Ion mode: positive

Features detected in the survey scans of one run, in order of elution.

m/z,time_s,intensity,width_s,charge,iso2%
155.003,579,3.4e1,3,-,-
186.965,579,2.6e1,6,-,-
208.947,580,6.3e0,4,-,-
201.013,580,2.6e1,8,-,-
184.994,580,2.0e1,5,-,-
126.966,581,5.1e0,3,-,-
115.966,581,1.8e1,4,-,-
114.973,582,7.1e0,4,-,-
101.077,582,7.1e0,13,-,-
293.217,583,6.1e0,5,-,-
101.511,584,6.1e0,3,-,-
130.971,584,3.4e1,5,-,-
155.003,584,3.0e1,5,-,-
100.011,584,7.1e0,3,-,-
202.027,584,5.1e0,8,-,-
128.959,586,3.9e1,12,-,-
110.023,588,3.4e1,10,-,-
185.997,588,1.3e1,5,-,-
142.968,588,1.0e1,6,-,-
112.523,589,9.1e0,6,-,-
102.133,589,7.5e0,6,-,-
165.994,589,1.0e1,3,-,-
313.924,589,6.1e0,5,-,-
100.018,590,1.0e1,4,-,-
125.970,590,6.1e0,3,-,-
100.512,590,2.5e1,14,-,-
102.095,591,2.0e1,4,-,-
139.993,591,2.6e1,9,-,-
130.015,591,1.1e1,2,-,-
124.966,591,5.1e0,10,-,-
111.524,592,2.1e1,6,-,-
117.960,592,9.1e0,5,-,-
144.987,592,6.5e0,3,-,-
130.973,593,2.8e1,9,-,-
241.895,593,1.4e1,6,-,-
236.942,593,5.1e0,4,-,-
242.903,593,5.1e0,4,-,-
202.018,595,8.1e0,3,-,-
110.022,596,3.4e1,6,-,-
182.987,596,3.3e1,4,-,-
415.216,597,2.2e1,4,-,-
115.971,597,2.2e1,10,-,-
100.016,598,9.1e0,4,-,-
147.971,598,5.1e0,3,-,-
313.912,598,7.6e0,5,-,-
101.072,598,6.2e0,5,-,-
110.525,598,6.1e0,4,-,-
112.521,599,1.1e1,3,-,-
101.507,599,6.1e0,2,-,-
111.527,600,1.9e1,3,-,-
145.962,600,1.4e1,6,-,-
130.972,600,2.9e1,15,-,-
169.979,601,1.0e1,7,-,-
186.967,601,4.2e1,6,-,-
114.978,601,8.1e0,3,-,-
113.018,602,6.1e0,3,-,-
201.015,602,2.6e1,4,-,-
242.902,602,6.1e0,3,-,-
110.022,603,3.7e1,17,-,-
143.968,603,1.9e1,3,-,-
158.008,603,7.1e0,3,-,-
128.958,603,4.3e1,18,-,-
143.964,605,1.6e1,6,-,-
117.957,605,1.1e1,3,-,-
125.978,605,5.1e0,4,-,-
100.512,605,2.6e1,6,-,-
111.526,605,1.6e1,5,-,-
112.965,605,1.2e1,6,-,-
139.992,606,3.1e1,7,-,-
201.017,606,2.7e1,11,-,-
135.127,606,8.1e0,5,-,-
100.016,606,9.1e0,5,-,-
169.992,607,1.1e1,6,-,-
113.019,608,1.0e1,5,-,-
126.957,608,4.3e0,5,-,-
182.991,609,2.9e1,9,-,-
660.377,610,1.9e1,3,-,-
569.252,610,1.1e1,6,-,-
360.323,610,1.7e1,2,-,-
258.891,610,1.2e1,4,-,-
159.980,610,8.1e0,6,-,-
297.243,610,5.1e0,5,-,-
515.331,611,2.0e1,4,-,-
677.371,611,1.5e1,5,-,-
368.646,611,8.1e0,5,-,-
153.988,611,6.1e0,8,-,-
156.976,612,9.1e0,5,-,-
153.991,612,6.1e0,5,-,-
139.995,612,2.3e1,7,-,-
367.656,612,1.5e1,6,-,-
113.021,613,1.2e1,4,-,-
100.018,613,7.1e0,5,-,-
704.851,613,5.1e0,5,-,-
660.388,613,2.1e1,5,-,-
407.193,613,7.1e0,3,-,-
147.972,613,7.1e0,6,-,-
100.510,614,2.1e1,8,-,-
369.172,614,6.1e0,3,-,-
705.361,614,7.1e0,5,-,-
165.995,614,7.1e0,4,-,-
158.008,615,1.2e1,3,-,-
678.372,615,7.1e0,3,-,-
102.018,615,5.1e0,3,-,-
184.994,616,1.5e1,3,-,-
515.317,616,1.0e1,4,-,-
100.013,616,5.1e0,4,-,-
241.892,616,1.6e1,7,-,-
100.514,617,2.2e1,8,-,-
101.013,617,5.1e0,4,-,-
169.985,617,1.3e1,6,-,-
157.008,617,5.1e0,5,-,-
111.523,618,2.6e1,4,-,-
146.988,618,7.0e0,2,-,-
128.954,618,3.1e1,5,-,-
186.967,619,2.7e1,5,-,-
182.993,619,2.2e1,3,-,-
101.509,619,5.1e0,7,-,-
102.097,620,2.1e1,31,-,-
346.307,620,1.3e1,6,-,-
149.037,620,4.1e0,5,-,-
492.274,621,1.6e1,4,-,-
185.990,621,1.3e1,8,-,-
107.079,623,7.1e0,5,-,-
102.093,623,1.9e1,18,-,-
677.388,623,1.7e1,4,-,-
243.903,623,1.0e1,4,-,-
110.521,623,9.8e0,2,-,-
100.013,623,9.1e0,5,-,-
113.023,624,9.1e0,2,-,-
145.960,624,7.1e0,4,-,-
128.956,625,3.1e1,14,-,-
102.098,625,1.5e1,6,-,-
185.996,625,1.0e1,2,-,-
110.023,626,3.2e1,35,-,-
498.325,626,1.8e1,8,-,-
516.332,626,9.1e0,4,-,-
371.342,626,5.1e0,4,-,-
184.992,627,2.5e1,9,-,-
660.364,627,1.8e1,7,-,-
285.137,627,9.1e0,4,-,-
731.297,628,4.6e1,5,-,-
497.331,628,4.4e1,6,-,-
114.972,628,7.9e0,6,-,-
139.994,628,2.7e1,5,-,-
677.380,629,1.8e1,5,-,-
172.004,629,6.1e0,5,-,-
695.425,630,3.6e1,7,-,-
569.256,630,1.4e1,5,-,-
117.966,630,8.1e0,6,-,-
497.315,630,4.5e1,5,-,-
700.372,630,3.3e1,7,-,-
113.018,631,1.3e1,8,-,-
678.383,631,8.1e0,5,-,-
100.512,632,2.9e1,24,-,-
143.965,632,2.2e1,8,-,-
101.076,632,8.1e0,9,-,-
730.294,633,4.3e1,6,-,-
241.892,633,1.9e1,3,-,-
111.987,633,1.3e1,8,-,-
142.988,634,8.1e0,5,-,-
171.995,634,7.1e0,4,-,-
142.962,634,9.2e0,5,-,-
155.000,635,2.4e1,5,-,-
595.300,635,9.1e0,3,-,-
101.015,635,5.1e0,4,-,-
700.368,635,2.1e1,4,-,-
303.896,636,6.1e0,4,-,-
182.991,636,3.5e1,5,-,-
130.974,636,2.4e1,3,-,-
169.985,636,1.3e1,3,-,-
171.999,636,1.0e1,4,-,-
112.519,636,1.0e1,14,-,-
452.239,637,1.1e1,4,-,-
141.006,637,8.1e0,3,-,-
660.364,637,5.1e0,4,-,-
730.305,639,4.3e1,3,-,-
115.972,639,2.2e1,10,-,-
111.989,639,1.5e1,6,-,-
158.007,639,1.2e1,4,-,-
733.332,639,5.1e0,5,-,-
155.004,639,2.6e1,6,-,-
101.513,639,6.1e0,5,-,-
102.013,640,5.1e0,4,-,-
112.523,640,1.2e1,9,-,-
158.007,640,1.2e1,4,-,-
694.414,641,3.6e1,9,-,-
100.015,641,1.0e1,7,-,-
145.966,641,1.0e1,4,-,-
143.000,641,7.1e0,5,-,-
243.889,641,6.1e0,3,-,-
115.969,642,2.3e1,7,-,-
159.978,642,1.0e1,6,-,-
101.075,642,7.1e0,6,-,-
100.511,643,3.4e1,6,-,-
201.014,643,2.0e1,8,-,-
102.093,643,1.2e1,9,-,-
731.315,644,1.9e1,5,-,-
730.291,644,3.1e1,7,-,-
158.969,645,4.6e1,8,-,-
128.957,645,3.4e1,4,-,-
